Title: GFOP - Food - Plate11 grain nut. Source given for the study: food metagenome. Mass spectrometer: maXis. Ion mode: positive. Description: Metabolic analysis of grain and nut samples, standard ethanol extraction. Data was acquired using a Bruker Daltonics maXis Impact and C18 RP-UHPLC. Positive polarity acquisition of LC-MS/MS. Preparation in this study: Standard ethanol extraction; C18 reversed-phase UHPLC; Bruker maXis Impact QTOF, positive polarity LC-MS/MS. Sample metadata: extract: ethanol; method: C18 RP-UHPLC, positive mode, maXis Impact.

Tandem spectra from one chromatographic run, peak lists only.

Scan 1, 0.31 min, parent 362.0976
No. mz intensity
1 97.0297 53
2 109.0255 26
3 115.0396 37
4 127.0384 131
5 145.0478 71
6 152.0254 28
7 155.0257 55
8 158.9977 38
9 161.0268 24
10 170.9967 45
11 177.0051 47
12 182.0347 83
13 185.0413 175
14 189.0051 55
15 191.0400 104
16 195.0181 27
17 200.0445 60
18 203.0529 999
19 204.0557 76
20 207.0185 45
21 219.0202 82
22 221.0643 25
23 237.0288 50
24 249.0266 33
25 261.0280 120
26 279.0397 88
27 291.0420 40

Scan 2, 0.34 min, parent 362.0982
No. mz intensity
1 85.0295 87
2 127.0378 153
3 145.0509 89
4 149.0261 48
5 158.9934 74
6 170.9962 115
7 177.0086 122
8 182.0326 97
9 185.0401 206
10 191.0324 90
11 200.0460 63
12 203.0093 54
13 203.0525 999
14 204.0576 67
15 219.0161 78
16 261.0286 87
17 279.0364 110

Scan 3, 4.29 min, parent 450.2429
No. mz intensity
1 89.0628 65
2 133.0877 109
3 184.0702 88
4 447.2371 226
5 447.7366 126
6 448.2386 92
7 450.2430 999

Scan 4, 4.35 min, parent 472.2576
No. mz intensity
1 89.0609 54
2 469.2480 220
3 469.7532 152
4 472.2563 999

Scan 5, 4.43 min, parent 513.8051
No. mz intensity
1 89.0602 405
2 133.0855 999

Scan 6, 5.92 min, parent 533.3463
No. mz intensity
1 86.0971 38
2 104.1072 253
3 125.0000 25
4 184.0738 999
5 258.1072 39
6 518.3220 117
7 520.3337 59
8 533.3458 19

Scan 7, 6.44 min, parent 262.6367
No. mz intensity
1 86.0995 74
2 104.1076 400
3 105.1113 90
4 112.9908 275
5 118.9221 106
6 124.9995 205
7 130.9985 174
8 136.9295 195
9 139.0306 172
10 148.0358 121
11 149.0121 180
12 154.9409 203
13 162.9463 164
14 167.0250 81
15 172.9546 204
16 180.9563 322
17 184.0737 999
18 190.9634 299
19 198.9682 235
20 210.9688 104
21 216.9785 677
22 228.9786 245
23 246.9844 105
24 254.9940 90

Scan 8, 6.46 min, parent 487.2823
No. mz intensity
1 86.0971 60
2 95.0864 20
3 104.1069 460
4 105.1104 31
5 125.0002 20
6 146.9815 172
7 180.9582 21
8 184.0731 73
9 198.9658 43
10 212.0505 33
11 216.9775 42
12 240.0971 26
13 285.2435 304
14 286.2460 49
15 296.9440 19
16 334.9608 28
17 387.1908 35
18 391.2255 18
19 409.1618 29
20 421.1634 30
21 431.2174 999
22 432.2220 113
23 439.1768 32
24 450.2318 41
25 450.2982 144
26 451.3023 42
27 457.7432 46
28 487.2834 58

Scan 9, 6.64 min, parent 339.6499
No. mz intensity
1 95.0866 122
2 109.1027 116
3 136.9317 846
4 154.9416 640
5 160.0272 123
6 172.9526 859
7 179.9738 134
8 188.0927 220
9 190.9630 743
10 192.9574 300
11 197.9837 234
12 210.9665 470
13 215.9941 319
14 221.9855 114
15 228.9778 999
16 239.9935 725
17 242.0067 127
18 246.9903 483
19 254.0092 124
20 258.0057 858
21 272.0219 242
22 282.0059 229
23 294.0024 143
24 296.0185 110
25 306.0084 127
26 314.0316 312
27 337.2017 242
28 338.0341 120

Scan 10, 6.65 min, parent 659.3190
No. mz intensity
1 152.0716 92
2 188.0919 244
3 206.1020 57
4 228.0860 73
5 290.0418 54
6 308.0527 43
7 337.2744 636
8 338.2763 100
9 377.2681 42
10 439.2220 63
11 455.1861 58
12 457.2331 444
13 458.2370 90
14 473.1967 999
15 474.2000 289
16 516.2413 127
17 538.2925 78
18 556.3021 240
19 557.3113 89
20 558.2507 245
21 559.2533 82
22 586.3188 54
23 588.2636 59
24 600.2612 54
25 604.3195 98
26 622.3397 52
27 626.3027 88
28 640.3484 82

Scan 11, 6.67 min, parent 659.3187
No. mz intensity
1 152.0716 78
2 188.0896 95
3 195.0032 57
4 206.1032 73
5 228.0806 110
6 246.1042 69
7 290.0365 69
8 326.0635 123
9 337.2212 56
10 337.2730 675
11 338.2791 111
12 439.2300 93
13 455.1837 62
14 457.2324 761
15 458.2333 112
16 473.1978 999
17 474.2047 289
18 500.2791 87
19 516.2386 83
20 538.3057 79
21 556.3065 193
22 557.3066 136
23 558.2498 243
24 559.2546 72
25 588.2594 93
26 622.3338 61
27 626.3052 188
28 642.2667 58

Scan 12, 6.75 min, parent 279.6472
No. mz intensity
1 86.0968 158
2 98.9861 43
3 104.1079 216
4 110.9754 57
5 112.9921 82
6 124.9995 655
7 128.9875 43
8 131.0020 80
9 136.9310 142
10 139.0320 43
11 146.9976 59
12 149.0118 63
13 154.9422 132
14 162.9459 83
15 166.0629 95
16 172.9504 79
17 180.9572 126
18 181.0262 195
19 184.0737 999
20 185.0754 59
21 190.9632 120
22 198.9675 167
23 210.9713 41
24 216.9773 271
25 217.9834 54
26 228.9760 71
27 240.1001 348
28 257.1045 55

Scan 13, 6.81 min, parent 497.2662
No. mz intensity
1 120.9650 71
2 154.9412 38
3 176.9934 33
4 184.0729 92
5 195.0018 102
6 210.9672 28
7 228.9778 81
8 246.9905 45
9 319.1961 38
10 326.9594 29
11 337.2064 156
12 337.2742 323
13 338.2114 32
14 338.2753 60
15 355.2185 20
16 359.2558 39
17 364.9682 22
18 377.2668 71
19 417.1688 34
20 439.2203 121
21 455.1860 66
22 457.2313 979
23 458.2327 153
24 473.1976 999
25 474.1995 204
26 475.2009 39
27 491.2040 27
28 494.5656 28

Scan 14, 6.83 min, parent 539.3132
No. mz intensity
1 86.0971 35
2 104.1073 455
3 105.1103 30
4 146.9819 156
5 164.9915 13
6 184.0732 71
7 212.0529 14
8 240.0996 32
9 254.9928 12
10 280.1497 14
11 337.2057 78
12 337.2741 170
13 338.2095 13
14 338.2760 40
15 371.1796 20
16 439.2211 21
17 443.2567 14
18 473.1985 102
19 474.1997 23
20 483.2484 999
21 484.2518 167
22 499.2126 15
23 502.2608 31
24 502.3300 133
25 503.3326 43
26 509.7761 44
27 510.2778 29
28 539.3138 92

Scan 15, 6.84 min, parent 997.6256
No. mz intensity
1 104.1074 51
2 184.0733 120
3 502.3305 30
4 520.3401 999
5 521.3435 277
6 522.3458 48

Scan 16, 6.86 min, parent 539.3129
No. mz intensity
1 86.0972 57
2 104.1072 499
3 105.1098 28
4 146.9818 170
5 164.9924 15
6 184.0729 74
7 198.9683 18
8 212.0527 27
9 216.9786 19
10 240.0992 41
11 337.2052 78
12 337.2736 162
13 338.2083 19
14 338.2769 34
15 355.2163 20
16 371.1809 26
17 439.2228 26
18 473.1981 123
19 474.1988 28
20 483.2480 999
21 484.2524 169
22 499.2131 18
23 502.2642 34
24 502.3287 140
25 503.3319 48
26 509.7771 52
27 510.2760 31
28 539.3131 100

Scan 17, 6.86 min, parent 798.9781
No. mz intensity
1 86.0972 55
2 104.1072 999
3 105.1106 79
4 184.0729 108
5 337.2729 61
6 338.2747 27
7 473.2003 61
8 483.2497 209
9 484.2495 39
10 499.2123 27
11 502.2633 27
12 502.3288 169
13 503.3375 46
14 509.7758 130
15 510.2782 92
16 510.7770 33
17 520.3403 163
18 521.3441 34
19 534.3544 57
20 539.3140 637
21 539.8138 373
22 540.3171 128
23 540.8196 27
24 542.3217 323
25 543.3198 66
26 558.2811 52
27 682.2833 25
28 798.9788 365

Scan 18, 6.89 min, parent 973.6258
No. mz intensity
1 104.1073 75
2 184.0732 222
3 185.0763 21
4 313.2745 25
5 314.2772 15
6 459.2492 12
7 496.3402 90
8 497.3417 24
9 502.3304 40
10 503.3340 12
11 518.3232 33
12 519.3264 13
13 520.3399 999
14 521.3430 300
15 522.3480 47

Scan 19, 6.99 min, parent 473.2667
No. mz intensity
1 120.9650 72
2 136.9304 41
3 154.9411 49
4 172.9521 80
5 190.9627 109
6 195.0027 108
7 210.9673 64
8 228.9791 158
9 246.9880 65
10 270.9294 55
11 290.9323 39
12 308.9447 270
13 313.2734 624
14 314.2767 77
15 326.9567 95
16 353.2648 57
17 364.9739 121
18 382.9811 53
19 393.1699 36
20 415.2240 147
21 431.1898 38
22 433.2329 999
23 434.2337 96
24 449.1978 386
25 450.2060 77
26 467.2061 325
27 468.2076 69
28 469.2118 39

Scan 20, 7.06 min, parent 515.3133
No. mz intensity
1 86.0970 48
2 104.1071 451
3 105.1094 21
4 146.9813 158
5 164.9914 14
6 180.9577 16
7 184.0736 105
8 198.9677 21
9 212.0519 18
10 216.9788 33
11 240.0993 34
12 254.9950 13
13 313.2738 247
14 314.2771 38
15 334.9602 19
16 415.2209 21
17 419.2568 13
18 437.1964 15
19 449.1972 21
20 459.2481 999
21 460.2517 139
22 467.2058 18
23 478.2657 21
24 478.3286 114
25 479.3326 31
26 485.7773 46
27 486.2756 20
28 515.3133 64

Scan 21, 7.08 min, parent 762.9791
No. mz intensity
1 86.0961 22
2 104.1075 254
3 105.1115 30
4 124.9986 22
5 184.0726 999
6 185.0774 65
7 313.2737 42
8 314.2712 19
9 459.2487 79
10 460.2537 36
11 478.2697 19
12 478.3307 40
13 479.3343 27
14 485.7872 23
15 486.2849 16
16 496.3416 137
17 497.3420 53
18 515.3155 74
19 515.8228 36
20 516.3209 21
21 518.3224 62
22 519.3260 20
23 522.3508 15
24 760.5818 85
25 762.9714 27

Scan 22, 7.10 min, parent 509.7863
No. mz intensity
1 104.1073 87
2 172.9521 32
3 176.9920 423
4 177.9956 44
5 184.0734 259
6 195.0029 765
7 196.0068 28
8 210.9652 35
9 228.9797 45
10 246.9881 68
11 269.0402 145
12 313.2741 711
13 314.2776 211
14 353.2598 30
15 411.1796 29
16 415.2197 111
17 416.2268 40
18 433.2345 105
19 449.1993 135
20 450.1964 34
21 467.2120 122
22 478.3242 54
23 489.2585 50
24 490.2654 32
25 496.3393 130
26 497.3402 30
27 507.2686 999
28 508.2704 231

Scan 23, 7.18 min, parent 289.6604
No. mz intensity
1 81.0715 71
2 95.0866 68
3 104.1060 356
4 112.9914 174
5 125.0011 207
6 131.0023 188
7 136.9321 136
8 139.0276 101
9 149.0136 232
10 154.9413 111
11 163.0154 80
12 172.9508 73
13 180.9586 212
14 184.0746 999
15 188.9240 80
16 196.9318 65
17 198.9669 206
18 210.9673 68
19 214.9394 296
20 216.9798 171
21 228.9785 195
22 237.9963 112
23 240.1007 94
24 246.9894 72
25 252.9573 201
26 256.0046 501
27 258.0377 109
28 274.0106 137

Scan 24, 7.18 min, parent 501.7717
No. mz intensity
1 104.1085 32
2 123.1152 34
3 144.1035 51
4 184.0719 72
5 185.0745 34
6 186.0749 75
7 236.1489 999
8 237.1538 233
9 238.1489 61
10 313.2721 94
11 339.2938 59
12 459.2495 117
13 480.3645 72
14 481.3707 112
15 498.3774 477
16 499.3810 926

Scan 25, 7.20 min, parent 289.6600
No. mz intensity
1 86.0978 183
2 104.1057 357
3 112.9892 144
4 125.0013 244
5 130.9999 174
6 136.9292 164
7 139.0313 115
8 149.0130 156
9 154.9431 174
10 167.0458 106
11 172.9503 124
12 180.9580 192
13 181.0272 112
14 184.0737 999
15 188.9261 142
16 190.9638 197
17 198.9693 204
18 210.9709 98
19 214.9410 442
20 216.9768 263
21 228.9763 263
22 232.9514 142
23 240.1009 297
24 252.9542 155
25 254.9902 96
26 256.0019 639
27 270.9644 143
28 274.0181 193

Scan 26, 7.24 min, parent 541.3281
No. mz intensity
1 104.1075 87
2 146.9815 38
3 158.9958 14
4 177.0063 18
5 184.0737 89
6 293.0547 17
7 311.0639 11
8 337.2063 47
9 339.2899 45
10 485.2637 201
11 486.2674 35
12 504.3438 23
13 522.3557 28
14 538.8178 28
15 539.3192 999
16 541.3250 64

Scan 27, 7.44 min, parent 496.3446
No. mz intensity
1 86.0958 24
2 95.0868 27
3 97.1026 20
4 104.1078 181
5 109.1041 33
6 124.9991 79
7 137.1342 28
8 184.0733 999
9 185.0752 72
10 239.2363 174
11 240.2396 79
12 257.2505 31
13 258.1069 30
14 313.2744 77
15 314.2736 41
16 339.2236 26
17 383.2807 42
18 393.2958 55
19 394.3051 21
20 401.2943 37
21 402.2945 23
22 409.2901 259
23 410.2962 95
24 411.2958 22
25 473.1990 30
26 478.3271 28
27 494.5656 141
28 496.3423 185

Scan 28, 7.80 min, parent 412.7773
No. mz intensity
1 125.0010 203
2 163.0178 154
3 184.0724 106
4 190.9653 52
5 319.1959 74
6 321.2102 169
7 322.2103 49
8 337.2055 435
9 338.2138 96
10 339.2197 999
11 340.2292 259
12 341.2301 74
13 357.2328 458
14 358.2355 90
15 359.2688 58

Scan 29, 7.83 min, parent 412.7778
No. mz intensity
1 86.0965 56
2 124.9989 108
3 163.0181 143
4 184.0748 49
5 198.9654 51
6 216.9766 40
7 319.1942 105
8 321.2101 104
9 322.2195 41
10 337.2042 368
11 338.2091 99
12 339.1389 47
13 339.2202 999
14 340.2268 257
15 355.2173 83
16 357.1931 45
17 357.2311 616
18 358.2354 172
19 359.2546 58

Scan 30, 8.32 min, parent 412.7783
No. mz intensity
1 86.0976 49
2 125.0009 119
3 163.0160 155
4 184.0740 78
5 198.9663 44
6 216.9789 55
7 258.0361 44
8 319.1958 34
9 321.2094 113
10 322.2146 35
11 337.2036 163
12 338.2074 36
13 339.2207 999
14 340.2214 147
15 357.2315 319
16 358.2335 96
